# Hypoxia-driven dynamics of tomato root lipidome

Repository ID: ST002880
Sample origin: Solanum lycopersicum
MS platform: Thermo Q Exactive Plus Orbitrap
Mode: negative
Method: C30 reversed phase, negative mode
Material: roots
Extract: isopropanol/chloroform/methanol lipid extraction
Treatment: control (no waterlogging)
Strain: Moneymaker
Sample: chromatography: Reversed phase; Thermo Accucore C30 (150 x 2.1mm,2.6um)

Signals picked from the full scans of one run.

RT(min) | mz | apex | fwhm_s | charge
0.88 | 175.0604 | 6.8e4 | 8 | -
0.88 | 199.0606 | 5.9e4 | 11 | -
0.90 | 355.1027 | 4.1e5 | 8 | 1
0.90 | 327.1218 | 4.0e5 | 10 | -
0.90 | 332.9222 | 3.3e5 | 8 | -
0.90 | 250.0568 | 3.3e5 | 8 | -
0.90 | 358.0830 | 3.2e5 | 8 | -
0.90 | 374.1247 | 3.2e5 | 8 | 1
0.90 | 261.1344 | 3.0e5 | 11 | -
0.90 | 186.1129 | 2.8e5 | 11 | -
0.90 | 348.0541 | 2.8e5 | 6 | -
0.90 | 322.8932 | 2.7e5 | 6 | -
0.90 | 391.0804 | 2.6e5 | 6 | -
0.90 | 385.1144 | 2.5e5 | 8 | -
0.90 | 129.9745 | 2.5e5 | 6 | -
0.90 | 374.9069 | 2.5e5 | 6 | -
0.90 | 172.0243 | 2.2e5 | 11 | -
0.90 | 469.1939 | 2.1e5 | 10 | -
0.90 | 407.1561 | 2.1e5 | 11 | -
0.90 | 201.0763 | 2.0e5 | 13 | -
0.90 | 196.0245 | 1.9e5 | 11 | -
0.90 | 120.9263 | 1.8e5 | 10 | -
0.90 | 257.0890 | 1.7e5 | 10 | -
0.90 | 403.1401 | 1.4e5 | 10 | -
0.90 | 447.1878 | 1.4e5 | 10 | -
0.90 | 237.0250 | 1.4e5 | 8 | -
0.90 | 309.1193 | 1.4e5 | 8 | -
0.90 | 393.1776 | 1.4e5 | 11 | -
0.90 | 314.8616 | 1.4e5 | 7 | -
0.90 | 313.1426 | 1.3e5 | 6 | -
0.90 | 431.1925 | 1.3e5 | 10 | -
0.90 | 112.9896 | 1.3e5 | 13 | -
0.90 | 204.0508 | 1.2e5 | 10 | -
0.90 | 383.1481 | 1.2e5 | 8 | -
0.90 | 299.0906 | 1.2e5 | 10 | -
0.90 | 391.1619 | 1.2e5 | 11 | -
0.90 | 381.1320 | 1.2e5 | 8 | -
0.90 | 449.1457 | 1.2e5 | 11 | -
0.90 | 198.0402 | 1.2e5 | 11 | -
0.90 | 379.1612 | 1.1e5 | 10 | -
0.90 | 226.0120 | 1.1e5 | 6 | -
0.90 | 333.1933 | 1.0e5 | 13 | -
0.90 | 296.0824 | 1.0e5 | 8 | -
0.90 | 359.0777 | 9.5e4 | 6 | -
0.90 | 237.0766 | 9.4e4 | 11 | -
0.90 | 297.1112 | 9.2e4 | 8 | -
0.90 | 132.8667 | 8.6e4 | 8 | -
0.90 | 401.1091 | 8.4e4 | 6 | -
0.90 | 137.0344 | 8.1e4 | 11 | -
0.90 | 417.2132 | 7.8e4 | 10 | -
0.90 | 437.1585 | 7.4e4 | 6 | -
0.90 | 475.2185 | 7.2e4 | 6 | -
0.90 | 211.0607 | 6.7e4 | 10 | -
0.90 | 461.1619 | 6.5e4 | 8 | -
0.90 | 641.2513 | 5.9e4 | 6 | -
0.90 | 449.2032 | 5.6e4 | 10 | -
0.90 | 283.1320 | 5.6e4 | 6 | -
0.90 | 348.8960 | 5.5e4 | 6 | -
0.93 | 113.0235 | 3.0e5 | 13 | -
0.93 | 187.0605 | 8.6e4 | 15 | -
0.96 | 200.1286 | 1.0e5 | 8 | -
0.96 | 265.1198 | 7.5e4 | 10 | -
0.96 | 255.0906 | 6.7e4 | 6 | -
0.98 | 217.1078 | 4.1e5 | 8 | -
0.98 | 159.0653 | 4.0e5 | 14 | -
0.98 | 130.9565 | 3.9e5 | 13 | -
0.98 | 151.0390 | 3.6e5 | 11 | -
0.98 | 167.0341 | 3.3e5 | 11 | -
0.98 | 243.1237 | 3.0e5 | 8 | -
0.98 | 149.0233 | 3.0e5 | 11 | -
0.98 | 154.9177 | 3.0e5 | 6 | -
0.98 | 129.0545 | 2.8e5 | 14 | -
0.98 | 278.0882 | 2.8e5 | 10 | -
0.98 | 163.0239 | 2.8e5 | 13 | -
0.98 | 197.0813 | 2.7e5 | 8 | -
0.98 | 215.0921 | 2.7e5 | 13 | -
0.98 | 238.0719 | 2.5e5 | 10 | -
0.98 | 214.1445 | 2.5e5 | 11 | -
0.98 | 227.0922 | 2.5e5 | 13 | -
0.98 | 143.0702 | 2.4e5 | 8 | -
0.98 | 161.0810 | 2.2e5 | 8 | -
0.98 | 301.0719 | 2.1e5 | 11 | -
0.98 | 318.0621 | 1.9e5 | 13 | -
0.98 | 379.1255 | 1.9e5 | 6 | -
0.98 | 203.0920 | 1.8e5 | 13 | -
0.98 | 189.0761 | 1.8e5 | 11 | -
0.98 | 193.0499 | 1.7e5 | 13 | -
0.98 | 112.9464 | 1.7e5 | 8 | -
0.98 | 163.0391 | 1.6e5 | 8 | -
0.98 | 235.0610 | 1.5e5 | 10 | -
0.98 | 260.9164 | 1.4e5 | 15 | -
0.98 | 271.1184 | 1.3e5 | 8 | -
0.98 | 231.0872 | 1.2e5 | 14 | -
0.98 | 241.1081 | 1.2e5 | 14 | -
0.98 | 117.0179 | 1.2e5 | 16 | -
0.98 | 569.2449 | 1.2e5 | 11 | -
0.98 | 323.1865 | 1.2e5 | 11 | -
0.98 | 280.9085 | 1.1e5 | 10 | -
0.98 | 337.1299 | 1.1e5 | 11 | -
0.98 | 245.1030 | 1.1e5 | 14 | -
0.98 | 183.0655 | 1.1e5 | 11 | -
0.98 | 219.1235 | 1.1e5 | 10 | -
0.98 | 159.0388 | 1.0e5 | 19 | -
0.98 | 129.9617 | 1.0e5 | 10 | -
0.98 | 259.1188 | 1.0e5 | 10 | -
0.98 | 301.1294 | 1.0e5 | 13 | -
0.98 | 270.0565 | 9.9e4 | 10 | -
0.98 | 405.1391 | 9.8e4 | 8 | -
0.98 | 315.1454 | 9.5e4 | 11 | -
0.98 | 257.0819 | 9.4e4 | 8 | -
0.98 | 164.0344 | 9.2e4 | 15 | -
0.98 | 289.1295 | 8.9e4 | 13 | -
0.98 | 327.1451 | 8.3e4 | 10 | -
0.98 | 179.0705 | 8.2e4 | 6 | -
0.98 | 412.9666 | 8.2e4 | 13 | -
0.98 | 233.1028 | 7.8e4 | 11 | -
0.98 | 153.0184 | 7.1e4 | 11 | -
0.98 | 167.0704 | 7.0e4 | 11 | -
0.98 | 131.9431 | 6.7e4 | 8 | -
0.98 | 521.1244 | 6.7e4 | 11 | -
0.98 | 214.1081 | 6.7e4 | 10 | -
0.98 | 112.0027 | 6.5e4 | 11 | -
0.98 | 283.1183 | 6.5e4 | 8 | -
0.98 | 401.1821 | 6.4e4 | 10 | -
0.98 | 267.1239 | 6.0e4 | 11 | -
0.98 | 133.0494 | 6.0e4 | 10 | -
0.98 | 223.0972 | 5.7e4 | 11 | -
0.98 | 112.9719 | 5.4e4 | 11 | -
0.98 | 345.1556 | 5.3e4 | 11 | -
1.01 | 175.0968 | 4.2e5 | 6 | -
1.01 | 257.1032 | 3.6e5 | 8 | -
1.01 | 269.1397 | 3.4e5 | 8 | -
1.01 | 169.0861 | 3.2e5 | 10 | -
1.01 | 479.2136 | 3.1e5 | 10 | -
1.01 | 227.1286 | 3.1e5 | 13 | -
1.01 | 213.1128 | 3.1e5 | 8 | -
1.01 | 117.0544 | 2.9e5 | 10 | -
1.01 | 225.1129 | 2.7e5 | 8 | -
1.01 | 177.0549 | 2.2e5 | 8 | -
1.01 | 231.1600 | 2.2e5 | 8 | -
1.01 | 287.1503 | 2.1e5 | 10 | -
1.01 | 497.2243 | 1.9e5 | 8 | -
1.01 | 157.0860 | 1.9e5 | 8 | -
1.01 | 183.1019 | 1.7e5 | 8 | -
1.01 | 231.1236 | 1.7e5 | 6 | -
1.01 | 165.0548 | 1.7e5 | 8 | -
1.01 | 257.1395 | 1.7e5 | 10 | -
1.01 | 179.0342 | 1.6e5 | 8 | -
1.01 | 245.1394 | 1.6e5 | 11 | -
1.01 | 283.1553 | 1.5e5 | 13 | -
1.01 | 168.0293 | 1.5e5 | 6 | -
1.01 | 181.0863 | 1.4e5 | 8 | -
1.01 | 217.1441 | 1.3e5 | 10 | -
1.01 | 287.0023 | 1.3e5 | 8 | -
1.01 | 297.1709 | 1.3e5 | 13 | -
1.01 | 271.1553 | 1.3e5 | 11 | -
1.01 | 341.1971 | 1.3e5 | 13 | -
1.01 | 301.1658 | 1.3e5 | 10 | -
1.01 | 227.0710 | 1.3e5 | 6 | -
1.01 | 229.1079 | 1.2e5 | 11 | -
1.01 | 195.0656 | 1.2e5 | 8 | -
1.01 | 313.1659 | 1.2e5 | 19 | -
1.01 | 357.1922 | 1.2e5 | 11 | -
1.01 | 285.1708 | 1.2e5 | 13 | -
1.01 | 273.1347 | 1.1e5 | 11 | -
1.01 | 493.2292 | 1.1e5 | 6 | -
1.01 | 247.1186 | 1.1e5 | 8 | -
1.01 | 180.9207 | 1.0e5 | 8 | -
1.01 | 155.0704 | 1.0e5 | 14 | -
1.01 | 207.0658 | 1.0e5 | 10 | -
1.01 | 154.0136 | 1.0e5 | 13 | -
1.01 | 103.0386 | 1.0e5 | 26 | -
1.01 | 141.0910 | 9.5e4 | 8 | -
1.01 | 311.1503 | 9.2e4 | 14 | -
1.01 | 147.0441 | 8.9e4 | 6 | -
1.01 | 329.1612 | 8.5e4 | 21 | -
1.01 | 611.2554 | 8.3e4 | 11 | -
1.01 | 583.2612 | 8.0e4 | 10 | -
1.01 | 122.0234 | 7.4e4 | 10 | -
1.01 | 180.0294 | 7.4e4 | 6 | -
1.01 | 299.1865 | 7.4e4 | 10 | -
1.01 | 291.1452 | 7.2e4 | 13 | -
1.01 | 341.1607 | 7.0e4 | 24 | -
1.01 | 317.1607 | 6.8e4 | 14 | -
1.01 | 329.0865 | 6.5e4 | 14 | -
1.01 | 305.1609 | 6.4e4 | 8 | -
1.01 | 210.0768 | 6.3e4 | 8 | -
1.01 | 127.0388 | 6.3e4 | 37 | -
1.01 | 275.1503 | 6.2e4 | 10 | -
1.01 | 205.1076 | 5.7e4 | 6 | -
1.04 | 235.1702 | 3.4e5 | 10 | -
1.04 | 325.2022 | 3.2e5 | 14 | -
1.04 | 307.1552 | 3.2e5 | 10 | -
1.04 | 241.1444 | 3.1e5 | 14 | -
1.04 | 327.1817 | 1.2e5 | 8 | -
1.04 | 285.1345 | 1.2e5 | 18 | -
1.04 | 269.1761 | 1.1e5 | 14 | -
1.04 | 311.1866 | 9.7e4 | 14 | -
1.04 | 267.0874 | 9.7e4 | 10 | -
1.04 | 115.0387 | 6.8e4 | 35 | -
